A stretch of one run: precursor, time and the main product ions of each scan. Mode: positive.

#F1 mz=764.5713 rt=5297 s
moz = np.array([184.1405, 283.3009, 339.2786, 375.1880, 378.3873, 379.3587, 381.1615, 387.3616, 404.2611, 465.4029, 467.4409, 475.3361, 477.3516, 482.3565, 493.5869, 505.4155, 507.5485, 519.4646, 542.4325, 547.5945, 549.6675, 579.5123, 610.9350, 622.6840, 623.5868, 629.5447, 641.4219, 666.8433, 684.4330, 705.0220, 705.8356, 706.7864, 721.4958, 728.6200, 746.5265, 747.6544])
y = np.array([23, 7, 10, 19, 10, 14, 9, 8, 9, 15, 8, 7, 10, 10, 18, 6, 30, 11, 7, 16, 8, 42, 11, 10, 100, 7, 7, 16, 9, 30, 25, 8, 21, 8, 29, 26])

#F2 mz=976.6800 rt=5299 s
moz = np.array([213.0697, 297.2933, 339.1354, 352.2690, 395.2505, 480.5840, 577.6469, 591.6080, 629.5139, 632.0444, 652.8196, 655.5769, 657.4180, 677.8333, 689.7630, 691.9288, 720.5823, 774.6811, 801.3519, 841.6961, 844.6151, 845.9861, 859.5837, 864.4033, 891.6915, 900.2571, 941.8386, 942.7183, 959.1650])
y = np.array([16, 19, 34, 37, 38, 13, 36, 62, 51, 48, 56, 12, 14, 27, 35, 15, 40, 14, 38, 39, 53, 43, 100, 27, 28, 57, 96, 27, 14])

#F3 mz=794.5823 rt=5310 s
moz = np.array([184.0265, 339.3139, 437.2828, 438.3405, 439.4111, 457.3156, 459.3748, 463.4466, 464.2444, 482.2827, 495.5819, 507.5962, 509.5834, 521.4834, 522.6987, 523.4915, 535.6104, 537.4335, 549.6057, 550.3163, 551.6525, 554.5119, 569.8824, 577.5980, 614.6996, 622.6437, 653.0477, 653.7576, 660.1840, 670.8030, 726.5980, 735.5565, 736.5863, 776.7591, 777.7246, 794.5859])
y = np.array([83, 4, 17, 6, 5, 20, 26, 5, 6, 5, 22, 5, 32, 33, 7, 80, 15, 16, 31, 4, 32, 5, 10, 8, 10, 4, 10, 100, 6, 7, 6, 43, 10, 17, 28, 55])

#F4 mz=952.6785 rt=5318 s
moz = np.array([272.2342, 303.1586, 345.8870, 542.0816, 551.5395, 605.7829, 612.3109, 626.3738, 633.9444, 635.4941, 647.6683, 651.5139, 652.8062, 653.4467, 656.8983, 668.4772, 669.8586, 691.6549, 692.4299, 695.9445, 698.9097, 769.8558, 790.5352, 793.5566, 837.6799, 851.6902, 863.0153, 865.6097, 867.6759, 870.7039, 893.9487, 894.8367, 917.9171, 935.1041, 935.9975, 937.1998])
y = np.array([15, 10, 16, 15, 26, 63, 22, 25, 18, 35, 27, 11, 21, 12, 14, 10, 20, 19, 20, 26, 24, 19, 19, 17, 8, 17, 22, 34, 83, 35, 13, 22, 45, 11, 100, 36])

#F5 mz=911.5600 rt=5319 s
moz = np.array([283.0190, 284.0455, 509.2866, 627.5436, 629.5244, 649.5528, 650.5732, 651.5596, 669.5236])
y = np.array([33, 2, 2, 5, 14, 7, 9, 100, 6])

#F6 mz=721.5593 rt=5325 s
moz = np.array([184.0372, 185.0637, 212.1196, 307.2181, 311.3205, 342.9752, 439.3771, 461.3920, 465.3262, 469.1857, 483.5236, 511.4698, 519.6990, 573.4001, 580.7785, 585.5292, 590.2247, 595.3925, 596.2602, 597.5667, 605.8523, 606.5481, 615.9756, 618.3824, 640.0941, 644.6799, 661.5798, 662.5135, 675.4657, 679.4543, 685.5386, 703.9256, 704.6317])
y = np.array([60, 14, 2, 2, 3, 2, 2, 3, 3, 9, 7, 3, 6, 2, 5, 3, 6, 100, 4, 24, 6, 34, 4, 4, 6, 5, 40, 6, 3, 3, 3, 22, 26])

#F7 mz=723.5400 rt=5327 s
moz = np.array([269.7224, 289.0230, 295.2856, 360.3053, 363.3975, 364.2834, 365.3018, 407.2648, 415.6886, 539.3964, 542.0535, 560.9553, 577.6414, 582.6833, 588.3124, 594.4265, 595.4405, 597.4578, 599.5992, 600.6999, 601.3182, 603.6198, 607.5922, 608.4556, 620.1039, 625.6647, 643.5546, 655.4335, 663.5020, 664.4766, 667.4142, 687.9774, 705.8577, 706.5667, 707.5835, 721.2030])
y = np.array([5, 3, 5, 4, 5, 6, 13, 4, 7, 3, 4, 7, 13, 4, 5, 3, 5, 12, 100, 5, 4, 11, 7, 8, 5, 22, 4, 4, 7, 28, 5, 8, 28, 42, 6, 4])

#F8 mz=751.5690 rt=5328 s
moz = np.array([215.2599, 231.0173, 266.3082, 277.3237, 327.7951, 347.3069, 349.1183, 349.7592, 362.3898, 364.2988, 365.3027, 366.3550, 388.4071, 390.2180, 391.4139, 392.3873, 407.1891, 480.5811, 523.5246, 609.7833, 610.4986, 611.4528, 612.5945, 627.6389, 649.2030, 653.7986, 661.3533, 676.6154, 677.5535, 705.4712, 708.5807, 709.6486, 712.8070, 724.6470, 733.7164, 734.8291])
y = np.array([9, 7, 7, 24, 7, 12, 6, 7, 32, 100, 92, 20, 54, 57, 68, 53, 10, 11, 11, 10, 10, 8, 6, 8, 7, 8, 7, 6, 13, 7, 16, 21, 7, 8, 69, 10])

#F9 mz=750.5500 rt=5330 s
moz = np.array([184.1423, 189.0391, 191.1649, 266.3047, 324.2905, 359.3422, 361.3311, 364.2484, 386.4699, 387.3617, 390.2408, 392.3129, 449.4075, 480.5846, 484.5123, 493.5677, 582.5730, 604.7651, 609.6995, 622.4515, 625.9648, 626.6942, 663.4539, 665.5187, 670.7454, 673.4891, 688.8480, 691.4362, 707.6871, 708.5552, 718.4506, 720.5673, 732.6337])
y = np.array([6, 2, 4, 3, 4, 8, 15, 100, 5, 48, 69, 21, 3, 2, 3, 3, 4, 2, 8, 5, 2, 8, 3, 4, 3, 3, 2, 3, 7, 4, 3, 2, 54])

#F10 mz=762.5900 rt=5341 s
moz = np.array([184.0144, 185.0322, 186.0058, 287.2792, 378.3083, 475.3401, 577.6220, 608.5630, 621.7050, 719.5620, 744.2300, 745.4980])
y = np.array([100, 21, 9, 2, 3, 3, 45, 2, 4, 2, 2, 3])

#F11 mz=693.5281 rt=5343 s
moz = np.array([173.2247, 182.1319, 184.0675, 231.2667, 234.0989, 239.1118, 250.1088, 258.9905, 261.2123, 270.1782, 309.3824, 310.2472, 347.2342, 353.2284, 356.8512, 371.1378, 385.9574, 409.4590, 414.7890, 437.1778, 441.4569, 521.6393, 536.2721, 557.1737, 569.6085, 578.7139, 596.7348, 606.1785, 608.1861, 612.4977, 633.4490, 647.0510, 651.7773, 656.5289, 672.9498, 675.9388])
y = np.array([22, 37, 100, 33, 18, 17, 13, 18, 35, 32, 11, 26, 84, 14, 17, 11, 33, 11, 23, 23, 13, 43, 16, 14, 12, 14, 32, 12, 14, 15, 36, 33, 31, 27, 12, 20])

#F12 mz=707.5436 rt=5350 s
moz = np.array([184.0114, 185.0127, 186.1171, 281.2235, 292.3563, 311.3676, 323.1787, 333.3837, 382.3925, 441.1237, 451.3479, 454.3732, 464.4257, 475.5629, 498.4336, 547.5699, 551.5869, 560.5218, 561.3975, 571.5240, 581.4322, 583.6125, 587.6578, 592.5511, 595.4812, 606.6007, 609.5965, 630.0029, 633.5330, 645.3093, 647.4119, 665.0359, 669.2853, 684.1337, 689.9683, 691.0054])
y = np.array([100, 16, 4, 3, 3, 6, 4, 3, 4, 3, 4, 3, 3, 2, 2, 2, 10, 4, 5, 4, 6, 5, 3, 24, 7, 2, 5, 3, 2, 4, 2, 12, 2, 4, 19, 4])

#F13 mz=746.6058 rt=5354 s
moz = np.array([184.0268, 185.1109, 463.2361, 482.5017, 605.5964, 623.5811, 703.5927, 704.4099, 729.4879])
y = np.array([100, 2, 3, 2, 94, 3, 18, 5, 5])

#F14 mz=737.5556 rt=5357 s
moz = np.array([183.9282, 210.9853, 245.2883, 263.3092, 265.2635, 296.2054, 321.8444, 323.3765, 331.1320, 375.3565, 455.3915, 457.3146, 473.3668, 475.3079, 478.3179, 510.5638, 540.3210, 560.1641, 561.4735, 563.4690, 576.6986, 583.3854, 591.9186, 601.5154, 611.6256, 613.8900, 625.6224, 626.3326, 663.8104, 669.8241, 678.4062, 681.5767, 695.0207, 701.3337, 719.6420, 720.6043])
y = np.array([17, 15, 8, 100, 8, 11, 6, 7, 7, 11, 31, 10, 16, 30, 8, 6, 16, 6, 6, 6, 7, 10, 16, 32, 8, 20, 8, 12, 24, 14, 11, 27, 8, 11, 47, 24])

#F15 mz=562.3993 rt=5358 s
moz = np.array([135.1109, 137.0226, 164.9255, 207.1239, 250.1023, 262.2826, 279.2672, 283.1764, 291.0357, 292.1070, 298.3047, 311.3296, 312.3059, 340.1163, 340.8977, 363.8326, 398.4636, 408.3166, 426.2631, 427.2701, 431.3822, 446.2364, 461.3957, 463.2127, 477.0227, 483.3479, 502.2191, 503.3059, 510.2278, 519.6876, 520.6084, 527.1686, 544.5126, 545.6162, 552.0698, 558.1171])
y = np.array([5, 8, 6, 5, 4, 10, 9, 12, 6, 4, 20, 7, 5, 4, 7, 13, 11, 5, 12, 9, 15, 7, 8, 17, 8, 7, 19, 6, 6, 10, 9, 21, 96, 100, 4, 4])

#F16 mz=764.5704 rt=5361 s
moz = np.array([181.1149, 183.9811, 185.0370, 289.0183, 378.3675, 387.3443, 394.4765, 401.2412, 409.3072, 460.7350, 465.4476, 480.4661, 493.5244, 507.4706, 521.5534, 577.6058, 578.5320, 579.5274, 580.2092, 623.5903, 624.6053, 625.2635, 627.5050, 628.5321, 636.4503, 637.3401, 640.5798, 646.4179, 667.7863, 679.3676, 686.5955, 705.5889, 721.8480, 729.4079, 746.5755, 747.4159])
y = np.array([4, 11, 12, 3, 18, 4, 4, 9, 6, 3, 6, 7, 19, 13, 8, 5, 9, 15, 3, 100, 4, 5, 5, 7, 5, 3, 3, 3, 3, 3, 4, 8, 4, 4, 16, 14])

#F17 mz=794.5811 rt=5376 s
moz = np.array([184.0705, 199.0325, 337.4129, 437.1852, 438.3986, 457.3267, 459.3947, 463.2652, 465.0370, 495.5873, 509.3452, 511.3582, 521.4921, 522.7626, 523.4811, 535.5043, 537.4760, 548.4959, 549.5793, 551.5037, 563.6918, 588.3711, 606.3541, 640.4778, 649.6602, 651.5851, 653.6028, 656.5065, 670.6781, 699.2194, 725.2204, 735.5714, 736.5632, 738.8525, 776.6326, 777.5859])
y = np.array([71, 7, 5, 8, 4, 16, 10, 4, 4, 27, 7, 3, 41, 13, 81, 16, 12, 7, 52, 13, 3, 4, 4, 4, 7, 4, 100, 5, 6, 6, 6, 55, 5, 4, 18, 21])

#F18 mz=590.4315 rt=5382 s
moz = np.array([213.1713, 255.8656, 265.2849, 308.8767, 317.3524, 327.2692, 380.0723, 447.3487, 454.2688, 484.6515, 530.2203, 531.7983, 546.3687, 555.2125, 560.4807, 572.3708, 573.4614, 574.5001])
y = np.array([2, 3, 6, 3, 2, 5, 3, 3, 4, 2, 8, 2, 3, 5, 3, 6, 100, 4])

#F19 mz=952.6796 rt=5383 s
moz = np.array([353.2501, 387.3391, 531.7061, 543.0371, 551.5625, 590.4829, 605.6370, 607.5756, 623.7468, 639.6561, 651.6960, 653.4565, 670.8394, 692.5184, 696.6554, 710.4626, 749.6708, 802.9633, 821.4965, 832.7449, 867.7143, 868.8932, 910.6312, 934.7998, 935.9095])
y = np.array([7, 7, 6, 13, 4, 8, 18, 11, 13, 5, 26, 16, 3, 18, 9, 7, 11, 4, 8, 4, 43, 4, 12, 32, 100])

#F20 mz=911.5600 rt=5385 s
moz = np.array([282.9670, 285.1127, 286.8970, 627.4738, 629.6788, 649.6404, 650.5793, 651.5906, 652.7037, 668.6773, 669.6928])
y = np.array([22, 2, 2, 4, 15, 5, 7, 100, 3, 2, 6])

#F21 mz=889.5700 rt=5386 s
moz = np.array([283.0107, 284.0497, 284.9930, 441.2148, 444.2849, 482.5106, 491.4535, 495.4312, 505.4453, 506.3394, 576.5340, 590.6122, 591.2443, 604.5198, 605.5005, 606.5597, 607.6703, 616.5551, 622.4906, 627.7589, 628.7238, 629.5869, 630.5341, 632.4351, 646.5460, 647.4182, 690.8019, 704.5311, 724.3245, 758.7175, 763.9950, 788.6944, 804.6785, 861.7052, 871.5611, 872.7982])
y = np.array([48, 15, 10, 7, 6, 12, 7, 10, 40, 10, 6, 18, 7, 8, 17, 12, 34, 8, 7, 20, 12, 100, 6, 8, 7, 6, 13, 6, 10, 100, 9, 25, 33, 15, 33, 19])

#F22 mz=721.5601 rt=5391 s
moz = np.array([183.9922, 185.0824, 185.9980, 219.0955, 223.0575, 278.0923, 283.3502, 343.0469, 361.2621, 409.4578, 452.4529, 461.5477, 469.0987, 483.1848, 489.4353, 491.0154, 492.3403, 495.4307, 508.0661, 545.4169, 560.7718, 573.2878, 578.4695, 579.6587, 595.3707, 597.4841, 598.6328, 606.4113, 616.4293, 623.8370, 631.9562, 661.4290, 664.6318, 677.5095, 704.0525, 704.7508])
y = np.array([44, 19, 5, 5, 5, 3, 3, 6, 5, 9, 10, 5, 13, 5, 4, 5, 3, 8, 4, 4, 4, 3, 5, 11, 90, 30, 3, 100, 21, 4, 4, 44, 5, 3, 30, 15])

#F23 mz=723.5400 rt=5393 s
moz = np.array([249.2840, 255.2757, 265.1970, 327.7191, 338.3983, 349.0744, 363.1883, 364.3692, 386.2656, 465.4680, 475.4706, 496.4636, 532.0800, 558.4612, 561.4399, 570.5972, 577.7006, 580.5001, 582.4312, 587.3135, 597.3629, 599.5206, 600.4167, 603.5865, 607.7261, 608.5387, 611.3000, 625.3920, 635.8062, 638.3725, 664.4646, 668.4471, 681.5630, 705.3420, 706.5541])
y = np.array([10, 3, 4, 4, 3, 5, 4, 9, 2, 5, 2, 2, 6, 2, 6, 5, 7, 2, 2, 3, 7, 100, 9, 5, 2, 6, 2, 14, 2, 4, 18, 4, 3, 4, 14])

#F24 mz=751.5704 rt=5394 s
moz = np.array([200.1846, 277.3005, 287.2267, 357.2931, 361.3218, 364.3395, 365.3345, 366.2144, 388.3746, 390.4552, 391.3745, 392.3396, 393.3167, 441.1294, 442.2776, 453.0469, 459.3599, 494.6699, 495.5034, 511.4836, 531.1074, 547.8599, 610.3058, 610.9390, 615.4166, 627.6424, 628.4557, 653.3757, 671.7346, 680.0283, 683.2724, 693.4536, 705.4817, 708.6771, 733.5651, 734.5019])
y = np.array([10, 35, 8, 10, 26, 100, 50, 11, 19, 45, 65, 32, 18, 11, 8, 15, 13, 10, 12, 10, 10, 15, 34, 10, 12, 42, 10, 13, 8, 16, 10, 11, 8, 12, 43, 16])

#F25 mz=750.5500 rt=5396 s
moz = np.array([343.2502, 359.3139, 361.2972, 364.2462, 365.3473, 366.2850, 386.3268, 387.3403, 390.2576, 392.3434, 484.3107, 491.5580, 494.4747, 507.4230, 607.8215, 609.6569, 610.5640, 614.6204, 624.4170, 625.4749, 626.6987, 675.0889, 686.7727, 688.4537, 690.1108, 707.4736, 732.6298, 733.4833, 741.5208])
y = np.array([2, 5, 19, 100, 4, 5, 2, 61, 74, 22, 3, 2, 2, 2, 4, 9, 3, 2, 3, 2, 6, 3, 2, 3, 3, 11, 49, 2, 2])

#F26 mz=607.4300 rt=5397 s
moz = np.array([132.0129, 137.1154, 149.1489, 151.1349, 152.1485, 153.0695, 165.1371, 216.2536, 239.2860, 247.1909, 248.2419, 250.0548, 265.3227, 266.2722, 267.3061, 321.2527, 322.2656, 328.9886, 357.1237, 416.3883, 495.3549, 502.9651, 532.5219, 551.2921, 552.5287, 571.9041, 588.8694, 589.5219, 590.5888, 598.6934, 599.6446])
y = np.array([4, 3, 2, 2, 3, 3, 4, 3, 3, 4, 11, 2, 21, 26, 20, 7, 7, 3, 2, 3, 7, 2, 3, 100, 2, 2, 3, 4, 8, 10, 5])

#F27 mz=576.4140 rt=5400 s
moz = np.array([121.1141, 151.1835, 163.0686, 171.0392, 175.1862, 180.9537, 209.2652, 219.2080, 224.2079, 237.2657, 238.2186, 241.2014, 246.1359, 263.1617, 264.2007, 266.1141, 304.3737, 313.2653, 321.3434, 327.2090, 333.3006, 398.3589, 475.4095, 487.2427, 502.5585, 503.2903, 514.4025, 516.4664, 520.2182, 531.3491, 532.5813, 534.2930, 542.7308, 546.6099, 558.5201, 559.4457])
y = np.array([13, 9, 13, 10, 17, 14, 11, 9, 11, 21, 32, 23, 8, 10, 9, 11, 32, 9, 36, 11, 17, 11, 93, 11, 27, 10, 26, 23, 15, 10, 16, 16, 11, 11, 57, 100])

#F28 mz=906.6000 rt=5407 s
moz = np.array([233.2238, 283.0545, 287.0524, 324.0344, 406.2826, 523.8584, 549.5568, 551.6168, 577.6763, 578.6368, 579.6031, 602.5916, 605.6264, 606.6871, 607.6430, 623.6745, 625.4726, 630.6608, 633.6241, 635.1080, 642.4976, 646.5693, 648.6214, 649.5344, 667.4688, 747.6570, 782.5083, 788.3235, 789.5307, 820.5191, 821.4609, 822.5327, 847.8981, 862.5533, 888.6974, 889.7310])
y = np.array([31, 8, 23, 6, 5, 6, 11, 7, 13, 11, 25, 11, 85, 24, 95, 39, 12, 9, 27, 16, 10, 35, 7, 5, 6, 47, 6, 6, 18, 7, 100, 16, 20, 10, 40, 37])

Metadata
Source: Homo sapiens
Instrument: LTQ Orbitrap Velos
Preparation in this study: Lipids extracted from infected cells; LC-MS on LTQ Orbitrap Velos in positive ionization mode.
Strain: 2B4
Method: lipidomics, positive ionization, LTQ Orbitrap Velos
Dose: MOI 5
Time: 36 h post-infection
Treatment: icSARS-CoV infection
Material: cells
Title: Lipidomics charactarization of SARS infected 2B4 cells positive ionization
